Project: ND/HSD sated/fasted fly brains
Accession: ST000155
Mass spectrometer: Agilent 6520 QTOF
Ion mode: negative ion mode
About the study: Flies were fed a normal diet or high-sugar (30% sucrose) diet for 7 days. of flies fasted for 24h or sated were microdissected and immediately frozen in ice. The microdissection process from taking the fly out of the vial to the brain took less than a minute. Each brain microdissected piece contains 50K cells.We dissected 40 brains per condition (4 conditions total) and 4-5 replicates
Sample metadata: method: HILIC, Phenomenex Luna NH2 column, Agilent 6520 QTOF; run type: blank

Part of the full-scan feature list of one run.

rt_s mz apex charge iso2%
1364 559.804 6.9e2 - -
1365 197.038 8.6e2 - -
1366 270.930 1.1e3 - -
1366 168.962 8.6e2 - -
1366 313.897 7.7e2 - -
1366 438.878 5.6e2 - -
1367 597.822 7.5e2 - -
1368 553.822 1.1e3 - -
1368 641.780 6.1e2 - -
1368 521.840 5.5e2 - -
1368 366.895 5.4e2 - -
1369 143.108 9.0e2 - -
1370 392.857 9.1e2 - -
1370 253.021 7.9e2 - -
1370 329.026 6.1e2 - -
1370 313.047 5.8e2 - -
1371 314.901 1.3e3 - -
1371 593.779 6.7e2 - -
1371 291.087 6.6e2 - -
1371 623.824 6.5e2 - -
1371 762.759 5.9e2 - -
1371 717.761 5.8e2 - -
1372 285.049 1.1e3 - -
1372 390.863 8.3e2 - -
1372 193.054 6.3e2 - -
1372 598.825 6.2e2 - -
1373 839.745 6.5e2 - -
1374 235.920 8.7e2 - -
1374 317.890 8.2e2 - -
1374 134.969 7.2e2 - -
1374 623.816 7.1e2 - -
1374 211.918 6.4e2 - -
1374 698.752 5.9e2 - -
1375 358.880 1.2e3 - -
1375 313.901 9.1e2 - -
1375 804.761 5.7e2 - -
1376 595.806 9.3e2 - -
1376 551.816 8.7e2 - -
1376 708.770 8.0e2 - -
1376 350.916 5.6e2 - -
1377 275.880 9.7e2 - -
1377 716.761 8.5e2 - -
1377 492.803 7.2e2 - -
1377 348.854 6.3e2 - -
1377 397.045 6.1e2 - -
1378 177.037 6.9e2 - -
1378 209.067 6.4e2 - -
1379 491.799 8.7e2 - -
1379 177.042 7.3e2 - -
1379 248.969 6.7e2 - -
1379 378.989 5.4e2 - -
1380 329.030 6.3e2 - -
1381 698.759 7.1e2 - -
1381 762.767 5.8e2 - -
1381 726.794 5.5e2 - -
1381 654.744 5.5e2 - -
1382 254.952 8.5e2 - -
1382 492.796 7.3e2 - -
1382 283.263 6.8e2 - -
1382 543.849 5.5e2 - -
1383 502.837 1.2e3 - -
1383 968.000 9.4e2 - -
1383 674.787 7.6e2 - -
1383 559.809 7.2e2 - -
1383 866.733 6.1e2 - -
1383 417.870 5.9e2 - -
1383 296.877 5.4e2 - -
1384 115.076 6.9e2 - -
1384 812.745 6.4e2 1 -
1384 174.057 6.4e2 - -
1385 208.070 1.0e3 - -
1385 312.978 9.0e2 - -
1385 390.857 8.2e2 - -
1385 735.766 7.8e2 - -
1385 593.783 7.3e2 - -
1385 317.893 6.6e2 - -
1385 350.853 6.4e2 - -
1385 175.956 6.4e2 - -
1385 604.812 6.2e2 - -
1385 271.881 6.1e2 - -
1385 193.054 6.0e2 - -
1385 631.795 5.9e2 - -
1386 550.761 9.2e2 - -
1386 726.787 7.8e2 - -
1386 319.885 7.6e2 - -
1386 143.106 7.5e2 - -
1386 459.830 7.5e2 - -
1386 882.742 6.0e2 - -
1386 475.038 5.5e2 - -
1387 560.805 1.3e3 - -
1387 287.913 9.3e2 - -
1387 337.063 8.2e2 - -
1387 701.798 7.1e2 - -
1387 392.855 6.8e2 - -
1388 478.839 8.6e2 - -
1388 248.972 6.4e2 - -
1388 120.039 5.5e2 - -
1389 276.928 1.2e3 - -
1389 681.791 9.6e2 - -
1389 345.007 8.6e2 - -
1389 356.992 7.6e2 - -
1389 561.823 6.8e2 - -
1389 272.938 6.2e2 - -
1390 761.766 1.0e3 - -
1390 684.789 6.5e2 - -
1390 375.852 5.6e2 - -
1390 435.081 5.6e2 - -
1391 253.019 1.0e3 - -
1391 942.713 6.2e2 - -
1391 786.756 6.2e2 - -
1392 516.805 1.0e3 - -
1392 400.860 9.5e2 - -
1392 285.050 8.3e2 - -
1393 295.885 8.1e2 - -
1393 492.794 6.1e2 - -
1394 330.846 1.1e3 - -
1395 317.888 6.4e2 - -
1396 1034.986 9.0e2 - -
1396 544.841 8.1e2 - -
1396 254.952 7.2e2 - -
1396 708.777 6.4e2 - -
1396 443.873 6.1e2 - -
1396 624.816 5.9e2 - -
1396 559.803 5.8e2 - -
1397 254.956 9.2e2 - -
1397 168.964 8.7e2 - -
1397 597.818 8.3e2 - -
1397 362.895 7.2e2 - -
1397 209.933 5.8e2 - -
1397 491.805 5.7e2 - -
1397 291.081 5.6e2 - -
1398 400.863 7.0e2 - -
1398 742.755 5.7e2 - -
1398 576.818 5.5e2 - -
1399 152.932 8.7e2 - -
1400 198.953 1.1e3 - -
1400 177.041 7.7e2 - -
1400 356.849 7.4e2 - -
1400 392.852 6.8e2 - -
1401 348.859 6.9e2 - -
1401 416.267 6.9e2 - -
1401 211.921 6.8e2 - -
1401 604.813 6.7e2 - -
1401 521.850 6.2e2 - -
1401 330.992 5.5e2 - -
1402 314.895 1.2e3 - -
1402 1034.992 1.2e3 - -
1403 340.894 7.2e2 - -
1404 276.880 1.1e3 - -
1404 478.835 1.1e3 - -
1404 255.232 9.5e2 - -
1404 209.936 6.3e2 - -
1404 354.957 5.7e2 - -
1405 176.979 7.3e2 - -
1406 272.883 1.2e3 - -
1406 168.962 9.0e2 - -
1406 807.993 8.0e2 - -
1406 698.759 6.5e2 - -
1406 733.773 5.9e2 - -
1407 329.033 6.3e2 - -
1407 702.795 6.2e2 - -
1408 276.932 1.0e3 - -
1408 356.997 8.3e2 - -
1408 452.826 8.3e2 - -
1408 350.915 6.1e2 - -
1409 337.059 8.1e2 - -
1409 674.784 7.4e2 - -
1410 233.059 8.6e2 - -
1410 276.878 8.0e2 - -
1410 443.866 5.6e2 - -
1411 735.767 8.1e2 - -
1411 390.869 8.1e2 - -
1412 622.820 1.2e3 - -
1412 408.878 6.8e2 - -
1412 408.822 5.7e2 - -
1413 285.045 1.1e3 - -
1413 208.068 1.0e3 - -
1413 317.891 9.1e2 - -
1414 275.882 1.0e3 - -
1414 838.743 9.3e2 - -
1414 983.989 6.8e2 - -
1414 648.813 5.6e2 - -
1414 562.842 5.4e2 - -
1415 253.019 9.6e2 - -
1415 820.730 5.6e2 - -
1416 255.234 1.2e3 - -
1416 174.056 8.8e2 - -
1417 516.803 9.7e2 - -
1417 332.891 9.0e2 - -
1417 191.019 6.8e2 - -
1417 576.819 6.1e2 - -
1417 698.758 6.1e2 - -
1417 193.056 5.8e2 - -
1417 417.869 5.5e2 - -
1418 390.861 9.9e2 - -
1418 176.977 9.1e2 - -
1418 287.914 8.1e2 - -
1418 742.756 8.1e2 1 -
1418 372.966 8.0e2 - -
1418 381.909 7.4e2 - -
1418 865.734 6.1e2 - -
1418 882.741 5.7e2 - -
1418 604.817 5.5e2 - -
1419 674.793 7.5e2 - -
1419 475.037 5.6e2 - -
1419 228.915 5.6e2 - -
1420 392.856 6.7e2 - -
1421 640.781 1.1e3 - -
1421 733.772 6.4e2 - -
1421 319.890 5.8e2 - -
1421 422.860 5.8e2 - -
1421 350.856 5.7e2 - -
1421 354.962 5.6e2 - -
1422 285.049 1.1e3 - -
1422 177.040 1.0e3 - -
1422 295.891 6.0e2 - -
1422 320.886 5.9e2 - -
1422 345.010 5.8e2 - -
1422 434.832 5.6e2 - -
1422 275.018 5.4e2 - -
1423 285.099 1.1e3 - -
1423 435.083 6.3e2 - -
1424 275.879 9.1e2 - -
1424 356.848 6.6e2 - -
1425 171.139 1.0e3 - -
1425 735.770 9.8e2 - -
1425 630.794 9.7e2 - -
1425 561.815 6.9e2 - -
1426 544.846 1.1e3 - -
1426 233.040 1.1e3 - -
1426 597.820 8.8e2 - -
1427 560.804 1.2e3 - -
1427 270.928 1.2e3 - -
1427 312.981 1.0e3 - -
1427 595.801 9.9e2 - -
1427 641.787 5.6e2 1 -
1428 198.955 1.0e3 - -
1428 598.818 7.0e2 - -
1428 812.749 6.4e2 - -
1428 197.034 6.2e2 - -
1428 837.747 6.0e2 - -
1429 198.996 7.2e2 - -
1429 593.783 7.1e2 - -
1429 417.869 6.2e2 - -
1430 550.768 1.1e3 - -
1430 134.973 1.1e3 - -
1430 272.884 1.0e3 - -
1430 492.802 8.1e2 - -
1430 134.933 7.0e2 - -
1431 502.838 1.2e3 - -
1431 332.898 8.7e2 - -
1431 271.880 8.1e2 - -
1431 211.919 7.0e2 - -
1431 272.933 6.7e2 - -
1432 555.813 5.5e2 - -
1433 681.793 1.2e3 - -
1433 442.016 1.2e3 - -
1433 272.881 1.1e3 - -
1433 373.860 7.4e2 - -
1433 733.763 5.8e2 - -
1433 330.992 5.6e2 - -
1433 943.715 5.5e2 - -
1433 382.903 5.5e2 - -
1434 198.954 1.2e3 - -
1434 997.014 5.5e2 - -
1435 366.887 7.7e2 - -
1435 329.031 6.6e2 - -
1435 434.970 6.5e2 - -
1435 167.025 6.3e2 - -
1435 787.755 5.6e2 - -
1436 459.831 8.2e2 - -
1436 593.776 6.6e2 - -
1436 248.870 5.9e2 - -
1436 438.882 5.4e2 - -
1437 683.790 1.2e3 - -
1437 211.918 8.0e2 - -
1437 538.804 6.4e2 - -
1437 840.742 5.5e2 - -
1438 276.930 1.1e3 - -
1438 516.804 1.0e3 - -
1438 551.816 1.0e3 - -
1438 350.910 7.5e2 - -
1438 741.759 5.9e2 - -
1438 881.025 5.8e2 - -
1439 595.791 1.2e3 - -
1439 313.900 9.4e2 - -
1439 312.980 8.9e2 - -
1439 1031.980 6.1e2 - -
1439 248.971 5.8e2 - -
1440 562.834 7.0e2 - -
1440 743.761 5.7e2 - -
1441 348.856 1.2e3 - -
1441 736.770 8.5e2 - -
1441 177.043 8.3e2 - -
1441 561.818 8.1e2 - -
1441 340.898 7.5e2 - -
1441 521.845 7.4e2 - -
1441 555.823 7.2e2 - -
1441 249.019 6.6e2 - -
1441 839.742 6.2e2 - -
1442 390.866 1.1e3 1 -
1442 332.891 1.0e3 - -
1442 356.991 7.2e2 - -
1443 348.861 8.7e2 - -
1443 373.861 7.4e2 - -
1443 543.854 6.2e2 - -
1443 345.012 5.6e2 - -
1444 254.954 1.1e3 - -
1444 291.083 8.1e2 - -
1445 621.824 1.0e3 - -
1445 171.138 8.1e2 - -
1445 193.057 7.6e2 - -
1445 698.760 7.1e2 - -
1445 593.782 6.9e2 - -
1445 174.059 6.3e2 - -
1445 717.765 6.3e2 - -
1445 217.003 6.3e2 - -
1446 254.959 8.3e2 - -
1446 255.236 7.4e2 - -
1446 211.920 5.7e2 - -
1447 253.018 1.2e3 - -
1447 320.886 6.6e2 - -
1447 673.778 6.0e2 - -
1448 114.925 1.2e3 - -
1448 431.833 9.9e2 - -
1448 865.739 5.7e2 - -
1448 376.850 5.4e2 - -
1449 683.784 1.0e3 - -
1449 191.020 8.6e2 - -
1449 283.264 6.2e2 - -
1449 193.052 6.1e2 - -
1449 717.758 5.9e2 - -
1449 1062.019 5.8e2 - -
1450 672.753 1.1e3 - -
1450 285.095 8.7e2 - -
1450 614.784 7.7e2 - -
1450 690.764 6.9e2 - -
1450 742.751 6.3e2 - -
1450 248.866 5.6e2 - -
1452 150.936 1.3e3 - -
1452 864.739 9.3e2 - -
1452 804.766 7.1e2 - -
1452 248.969 5.6e2 - -
1453 295.888 9.3e2 - -
1453 559.808 8.0e2 - -
1453 141.016 7.6e2 - -
1454 356.994 9.1e2 - -
1454 356.848 7.4e2 - -
1454 882.746 5.7e2 - -
1455 623.821 9.6e2 - -
1455 390.860 8.2e2 - -
1455 452.828 8.2e2 - -
1455 727.789 6.0e2 - -
1455 673.785 5.8e2 - -
1455 702.790 5.7e2 - -
1456 313.902 1.1e3 - -
1456 276.928 9.7e2 - -
1456 171.140 7.7e2 - -
1456 556.806 6.1e2 - -
1457 863.740 6.8e2 - -
1457 193.904 6.5e2 - -
1457 538.798 6.1e2 - -
1457 382.908 5.9e2 - -
1457 742.760 5.7e2 - -
1458 343.997 9.8e2 - -
1458 502.834 9.8e2 1 -
1458 716.760 9.7e2 - -
1458 134.970 8.5e2 - -
1458 459.829 8.1e2 - -
1458 762.763 7.9e2 - -
1458 512.794 6.2e2 - -
1458 216.914 5.8e2 - -
1458 494.938 5.6e2 - -
1458 261.919 5.5e2 - -
1459 983.998 9.3e2 - -
1459 381.904 8.4e2 - -
1459 235.921 8.3e2 - -
1459 422.860 6.8e2 - -
1459 698.751 6.8e2 - -
1459 659.790 5.7e2 - -
1460 198.998 8.8e2 - -
1460 285.100 8.3e2 - -
1460 417.875 7.5e2 - -
1460 152.931 7.4e2 - -
1460 408.878 6.7e2 - -
1460 555.812 6.2e2 - -
1460 209.934 6.1e2 - -
1461 379.912 1.3e3 - -
1461 291.088 8.1e2 - -
1461 271.879 7.7e2 - -
1461 191.020 7.2e2 - -
1461 378.992 6.1e2 - -
1461 141.018 5.5e2 - -
1462 838.745 1.1e3 - -
1462 452.830 7.5e2 - -
1462 881.029 7.0e2 - -
1462 434.848 6.1e2 - -
1463 538.807 6.4e2 - -
1463 641.781 5.5e2 - -
1464 208.070 1.1e3 - -
